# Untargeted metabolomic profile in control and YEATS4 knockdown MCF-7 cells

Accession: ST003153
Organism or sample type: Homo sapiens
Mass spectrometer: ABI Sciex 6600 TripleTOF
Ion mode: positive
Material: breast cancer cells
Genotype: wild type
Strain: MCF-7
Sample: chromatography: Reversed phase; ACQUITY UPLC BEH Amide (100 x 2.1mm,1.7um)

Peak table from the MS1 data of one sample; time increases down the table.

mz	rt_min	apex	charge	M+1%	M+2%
458.244	6.76	2.8e3	1	32	-
551.172	6.76	2.1e3	-	-	-
536.187	6.76	1.8e3	-	-	-
425.222	6.76	1.7e3	-	-	-
363.203	6.77	1.6e4	1	24	-
646.065	6.77	1.5e4	1	19	9
826.075	6.77	1.3e4	1	18	-
1029.172	6.77	6.5e3	1	48	13
1034.117	6.77	5.3e3	-	-	-
572.089	6.77	4.7e3	-	-	-
274.982	6.77	3.2e3	-	-	-
632.105	6.77	2.9e3	-	-	-
292.993	6.77	2.5e3	-	-	-
1156.125	6.77	2.2e3	-	-	-
653.172	6.77	2.1e3	-	-	-
325.056	6.78	9.7e3	1	15	-
109.031	6.78	6.7e3	-	-	-
920.182	6.78	2.2e3	2	70	-
69.035	6.78	2.0e3	-	-	-
98.063	6.79	9.5e3	-	-	-
97.031	6.79	8.9e3	-	-	-
127.042	6.79	7.2e3	-	-	-
752.105	6.79	4.4e3	1	24	-
213.022	6.79	2.5e3	-	-	-
68.051	6.79	1.7e3	-	-	-
347.581	6.79	1.6e3	-	-	-
847.000	6.79	1.5e3	-	-	-
631.099	6.80	9.8e3	-	-	-
427.007	6.80	8.1e3	-	-	-
108.047	6.80	6.3e3	-	-	-
831.031	6.80	5.2e3	1	23	-
610.270	6.80	3.9e3	-	-	-
351.092	6.80	3.2e3	-	-	-
262.114	6.80	3.2e3	-	-	-
780.136	6.80	2.8e3	-	-	-
1050.086	6.80	2.7e3	-	-	-
376.115	6.80	2.6e3	-	-	-
1035.123	6.80	2.4e3	1	42	-
577.046	6.80	2.0e3	-	-	-
375.164	6.80	1.8e3	-	-	-
150.059	6.80	1.6e3	-	-	-
339.154	6.82	2.7e3	-	-	-
192.039	6.82	1.9e3	-	-	-
818.083	6.82	1.8e3	-	-	-
266.098	6.82	1.4e3	-	-	-
1068.169	6.83	8.5e3	1	38	-
488.254	6.83	3.6e3	-	-	-
655.100	6.83	3.6e3	2	58	-
859.162	6.83	2.3e3	-	-	-
380.718	6.83	1.9e3	-	-	-
80.976	6.84	8.8e3	-	-	-
195.010	6.84	5.0e3	-	-	-
747.374	6.84	3.4e3	-	-	-
80.051	6.84	3.2e3	-	-	-
471.248	6.84	2.7e3	-	-	-
677.354	6.84	2.4e3	-	-	-
251.007	6.84	2.3e3	-	-	-
916.454	6.84	1.6e3	-	-	-
234.095	6.85	1.5e4	1	18	-
1011.223	6.85	1.5e4	1	40	-
564.074	6.85	8.0e3	-	-	-
416.240	6.85	8.0e3	-	-	-
702.100	6.85	6.7e3	1	27	-
724.112	6.85	5.7e3	1	28	-
1006.705	6.85	5.5e3	2	72	-
662.104	6.85	4.9e3	-	-	-
668.146	6.85	4.7e3	-	-	-
619.283	6.85	3.6e3	-	-	-
444.106	6.85	3.4e3	-	-	-
645.832	6.85	3.3e3	2	56	-
720.336	6.85	3.2e3	-	-	-
622.094	6.85	3.2e3	-	-	-
1014.690	6.85	3.1e3	2	116	-
836.164	6.85	2.9e3	-	-	-
387.212	6.85	2.2e3	-	-	-
874.113	6.85	1.9e3	-	-	-
825.425	6.85	1.8e3	-	-	-
529.082	6.85	1.8e3	-	-	-
844.151	6.85	1.8e3	1	63	-
386.032	6.85	1.6e3	-	-	-
768.406	6.85	1.6e3	-	-	-
683.121	6.86	8.5e3	2	49	-
768.124	6.86	7.0e3	-	-	-
675.134	6.86	6.9e3	2	55	-
769.128	6.86	6.0e3	1	34	-
734.336	6.86	5.9e3	1	37	-
858.147	6.86	4.1e3	-	-	-
317.205	6.86	3.5e3	-	-	-
752.062	6.86	2.8e3	1	27	-
1033.208	6.86	2.6e3	1	56	-
859.011	6.86	2.6e3	-	-	-
429.168	6.86	2.4e3	-	-	-
860.012	6.86	2.4e3	-	-	-
492.212	6.86	2.2e3	-	-	-
361.084	6.86	1.9e3	-	-	-
408.123	6.86	1.9e3	-	-	-
767.126	6.86	1.9e3	-	-	-
641.266	6.86	1.7e3	-	-	-
365.150	6.86	1.5e3	-	-	-
375.203	6.87	5.2e3	-	-	-
